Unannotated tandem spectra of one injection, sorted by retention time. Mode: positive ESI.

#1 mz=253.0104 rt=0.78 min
mz,intensity
84.9593,16
105.0313,13
117.9911,18
135.9995,20
142.1305,11
155.0373,16
169.0706,18
184.9376,16
193.9609,18
207.1456,15
219.9312,14
229.9428,12
229.9679,21
229.9968,100
230.0364,17
230.9022,14
230.9786,14
230.9983,24
234.2083,13
242.0202,11
243.0855,16
246.9784,15
247.0529,31
248.0457,14
249.0222,13
249.0586,13
251.1122,12
251.2425,11

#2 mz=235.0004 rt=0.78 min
mz,intensity
91.0574,50
99.0462,26
112.9678,31
123.9619,37
124.1135,32
135.9933,30
138.9820,24
154.9512,33
167.0358,31
179.1066,55
180.0722,45
188.9753,30
193.9644,24
196.0005,34
203.0428,22
206.9773,45
211.9916,12
213.0751,30
213.9864,24
217.0955,37
217.1193,38
218.0169,30
220.8825,33
224.9449,28
225.0178,19
228.9594,42
229.9899,100
231.0584,27

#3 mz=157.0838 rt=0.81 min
mz,intensity
110.0494,7
117.9364,7
122.0661,7
139.0803,8
157.0835,100

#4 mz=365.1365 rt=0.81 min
mz,intensity
163.0246,1
187.0508,2
266.8041,5
286.3145,4
339.2257,4
365.1314,100

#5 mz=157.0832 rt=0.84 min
mz,intensity
106.9832,12
129.0595,21
157.0845,100

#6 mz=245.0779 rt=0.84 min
mz,intensity
105.0245,17
135.0424,16
151.0960,26
154.1763,7
163.0196,23
191.0093,18
191.1411,16
193.1116,17
202.9692,22
203.0322,100
204.0351,32
227.2387,24

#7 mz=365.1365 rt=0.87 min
mz,intensity
267.2096,100
321.3150,74
327.3532,49
339.2142,83
357.2256,96

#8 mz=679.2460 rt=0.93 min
mz,intensity
163.0632,5
193.0207,4
337.1063,55
338.1047,15
365.0916,29
365.1330,100
366.0805,7
366.1436,30
393.2010,5

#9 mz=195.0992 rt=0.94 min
mz,intensity
107.0538,8
133.0895,21
177.1240,23
179.0826,12
195.0968,100

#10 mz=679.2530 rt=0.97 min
mz,intensity
337.0180,7
337.1062,54
338.0435,7
338.1129,9
365.0408,5
365.0930,6
365.1363,100
366.1159,19
366.1387,13
367.1385,12
463.8095,4

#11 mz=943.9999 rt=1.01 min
mz,intensity
130.1653,5
239.0519,16
361.9615,18
631.2708,10
834.8555,10
908.4814,8
943.9962,100

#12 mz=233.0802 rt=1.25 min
mz,intensity
105.0406,58
179.1059,100

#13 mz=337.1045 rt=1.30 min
mz,intensity
215.0333,2
293.0644,3
313.2174,2
337.1042,100

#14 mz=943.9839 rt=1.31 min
mz,intensity
233.0812,30
337.1019,19
338.1113,16
487.7735,5
554.6906,9
558.0779,10
773.1581,10
943.9869,100

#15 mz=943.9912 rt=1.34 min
mz,intensity
223.0791,83
257.3011,62
285.8700,52
527.1046,69
560.0621,47
593.2571,67
603.3109,34
823.7302,28
882.2035,100
918.9853,31

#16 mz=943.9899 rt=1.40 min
mz,intensity
337.0574,14
461.1580,10
545.9255,13
579.1063,6
794.5039,6
941.4918,19
943.9767,100

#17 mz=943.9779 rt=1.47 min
mz,intensity
95.0154,22
272.9215,14
351.3418,14
365.1282,19
525.9432,19
677.9420,22
854.7073,13
902.0037,14
943.9726,100

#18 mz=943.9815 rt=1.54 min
mz,intensity
129.0524,32
421.1494,45
440.9746,73
461.1778,66
480.4488,92
539.3677,37
548.7446,77
638.9270,55
719.0930,39
894.0956,50
926.9377,44
941.9362,100

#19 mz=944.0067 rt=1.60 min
mz,intensity
237.1123,42
338.1150,19
565.0234,38
568.9966,46
627.0027,62
645.1023,100
826.9156,28

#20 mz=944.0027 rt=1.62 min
mz,intensity
239.0953,5
303.9478,10
337.0600,8
337.0803,8
368.4312,15
445.2365,11
810.8527,8
905.9493,3
932.5931,5
943.9911,100

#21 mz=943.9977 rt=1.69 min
mz,intensity
182.0421,25
338.1305,16
541.1677,10
578.9867,11
617.6721,6
619.7656,12
623.0915,7
635.0963,22
864.0396,8
903.1077,15
911.8317,9
930.6082,7
944.0057,100

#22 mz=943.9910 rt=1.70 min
mz,intensity
236.9606,8
306.7370,9
337.1073,18
338.1017,5
339.2141,10
457.0595,5
508.7261,11
528.1968,10
677.9741,8
776.4408,9
825.9653,7
842.1397,5
897.6071,8
940.3777,4
944.0009,100

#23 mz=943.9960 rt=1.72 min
mz,intensity
313.2650,24
321.9218,18
490.0107,28
501.1061,22
534.9443,24
551.2111,12
572.9016,6
596.9689,8
664.9773,27
676.7026,13
835.8412,6
841.0318,12
871.1761,13
940.9528,19
943.9860,100

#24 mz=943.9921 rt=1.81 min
mz,intensity
331.1682,11
337.1093,8
365.1010,3
402.3185,3
499.9574,9
565.9656,7
600.9213,5
616.5867,6
658.9326,11
708.9268,13
930.7393,6
943.9899,100

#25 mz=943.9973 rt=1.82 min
mz,intensity
338.0898,12
412.9546,10
555.1308,15
565.9434,9
605.2465,5
668.6485,7
682.8282,7
692.0836,12
887.5539,16
930.6946,7
944.0027,100

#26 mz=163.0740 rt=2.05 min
mz,intensity
105.0335,100
105.1942,5
163.0732,83

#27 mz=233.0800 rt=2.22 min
mz,intensity
105.0375,32
126.9792,100
160.9929,40
209.0453,96
215.0191,83

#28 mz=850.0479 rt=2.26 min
mz,intensity
233.9681,6
337.1102,22
370.9765,14
447.9637,7
461.0020,11
469.9655,7
471.9771,9
564.9705,10
675.9324,20
676.9672,10
696.9869,5
718.4517,6
753.1254,7
765.9499,5
767.0048,9
800.1212,13
807.8678,9
808.0035,100
808.9536,18
809.0171,20
837.0126,9
847.9435,5
848.3320,8
850.0534,48

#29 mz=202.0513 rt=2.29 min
mz,intensity
95.0756,2
97.9929,2
99.1190,2
101.0837,2
109.1016,2
113.9855,2
134.0096,2
142.1394,2
153.9651,2
156.9790,2
159.9605,2
160.1447,2
167.0733,2
167.1170,2
170.0971,2
173.0795,1
175.1209,2
177.9498,2
179.1260,2
180.1225,2
183.1283,3
185.0167,3
185.0855,5
185.1265,2
186.1319,2
187.1265,1
189.1339,2
202.0479,100

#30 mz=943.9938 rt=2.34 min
mz,intensity
203.0314,10
237.1180,15
273.0164,8
337.1092,19
342.3321,5
429.0695,20
454.9520,8
481.1009,15
523.0851,9
580.7887,6
593.2102,15
678.9688,13
740.8270,8
820.8036,12
846.6249,7
902.9778,6
917.7459,3
930.8130,4
941.0132,14
944.0056,100

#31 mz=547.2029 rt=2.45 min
mz,intensity
157.9740,7
233.0764,12
259.9501,16
262.9820,5
337.0645,15
337.0985,100
338.1058,18
339.1013,11
355.0037,14
449.0868,14
454.9414,14
509.0653,12

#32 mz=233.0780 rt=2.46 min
mz,intensity
105.0357,10
159.8872,7
163.0789,17
197.0194,10
233.0765,100

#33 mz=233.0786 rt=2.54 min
mz,intensity
215.1737,18
233.0777,100

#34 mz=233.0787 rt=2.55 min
mz,intensity
111.0453,62
111.1227,78
145.0283,16
173.0809,20
179.0033,29
179.1050,100
215.0376,67

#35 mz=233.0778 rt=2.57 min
mz,intensity
231.0426,15
233.0774,100

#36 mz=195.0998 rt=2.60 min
mz,intensity
105.0356,11
167.0460,4
195.0984,100

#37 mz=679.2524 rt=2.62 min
mz,intensity
337.1068,58
338.1040,9
365.1340,100
366.1414,27

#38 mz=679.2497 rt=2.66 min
mz,intensity
337.1035,52
338.1008,13
365.1325,100
366.1347,23

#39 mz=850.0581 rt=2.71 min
mz,intensity
204.0589,21
233.0823,12
248.9188,26
272.9206,15
337.1158,32
355.0077,11
358.9383,12
359.9237,13
359.9512,13
388.9515,13
405.1693,15
431.9548,15
441.0141,12
481.3764,22
497.9646,15
544.0035,14
545.2730,11
549.2914,16
584.9852,15
611.1577,17
675.9647,27
697.0015,19
708.9818,12
807.9540,74
808.0043,100
808.9866,28
809.0416,28
850.0681,30

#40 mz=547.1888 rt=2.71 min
mz,intensity
151.9797,12
227.9408,8
233.0556,9
233.0818,12
250.9060,5
254.7672,15
261.9475,16
265.1824,8
336.8541,7
337.1084,100
337.1525,12
338.1037,80
342.9176,11
365.1041,13
373.1140,8
451.8589,11
458.9365,7
481.1200,6
513.3241,9
525.9284,11
532.9188,9
534.0120,8
534.4598,6

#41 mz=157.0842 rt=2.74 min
mz,intensity
96.0878,5
157.0843,100

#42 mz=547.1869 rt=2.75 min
mz,intensity
95.0390,7
157.0788,7
207.9837,9
217.0698,6
229.0883,6
233.0462,6
233.0806,11
287.1601,6
331.2038,9
336.9967,7
337.1040,100
338.0881,15
338.1193,12
431.1360,10
454.9438,6
470.2998,8
526.1563,11
526.4699,8
534.0082,6

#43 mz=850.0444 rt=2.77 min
mz,intensity
173.9755,19
245.9394,19
270.8077,21
275.1078,17
297.9032,17
319.8739,28
340.9281,21
348.0095,18
366.1157,16
369.9184,17
370.9989,22
416.9122,17
428.8467,17
499.9949,23
509.9221,17
515.0155,17
544.9506,19
583.9698,24
635.9416,17
675.9619,44
807.7598,20
807.8118,18
807.9784,100
808.2916,26
808.9875,20
809.0176,19
809.0926,20
810.0021,33

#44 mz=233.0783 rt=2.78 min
mz,intensity
122.1149,6
160.9823,3
163.0504,9
210.0696,14
229.9320,7
233.0758,100

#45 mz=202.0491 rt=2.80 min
mz,intensity
88.0403,14
158.9645,9
165.1254,12
185.1168,11
202.0494,100

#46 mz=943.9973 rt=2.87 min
mz,intensity
337.1007,4
365.0724,3
428.0305,4
442.4494,7
461.0995,4
497.2863,5
569.2491,5
574.9119,5
607.0720,4
627.0673,5
662.1749,5
789.9969,6
815.1613,5
856.7298,3
884.2908,5
897.1570,2
898.9227,3
908.0186,7
941.1849,2
941.9092,7
943.9877,100

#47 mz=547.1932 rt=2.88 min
mz,intensity
165.0044,12
189.1234,12
230.9103,13
233.0638,27
293.0062,15
336.1931,8
337.1022,100
338.0823,19
338.1025,23
339.0895,8
340.2248,5
503.1537,12
523.2324,13
530.9177,7

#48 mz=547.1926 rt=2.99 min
mz,intensity
233.0835,27
233.9189,9
282.9962,7
299.0071,6
337.0279,7
337.1113,100
338.0895,10
338.1139,18
387.2365,6
438.8414,4
444.0515,4
461.1918,9
515.2855,5
535.1151,7
544.7656,5
545.3325,6

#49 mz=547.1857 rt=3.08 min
mz,intensity
180.9805,10
233.0797,10
291.1926,4
305.0894,8
309.2166,7
322.9230,7
337.0111,8
337.0498,10
337.1048,100
338.1144,21
339.0393,7
365.1432,8
368.8459,8
383.9290,10
399.3313,6
509.8177,6
510.7874,5

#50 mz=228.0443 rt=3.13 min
mz,intensity
149.0643,38
186.9602,12
204.9631,46
211.0951,18
228.0423,100

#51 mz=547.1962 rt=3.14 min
mz,intensity
160.9748,8
233.0594,13
233.0813,23
235.0754,9
235.1151,6
239.9555,6
248.0762,11
289.0301,6
328.0637,7
335.1418,5
337.1028,100
338.0385,10
338.1027,11
366.1457,9
453.9151,13
455.1150,6
461.2725,10
526.2703,9

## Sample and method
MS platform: maXis
Method: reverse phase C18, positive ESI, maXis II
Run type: blank
Data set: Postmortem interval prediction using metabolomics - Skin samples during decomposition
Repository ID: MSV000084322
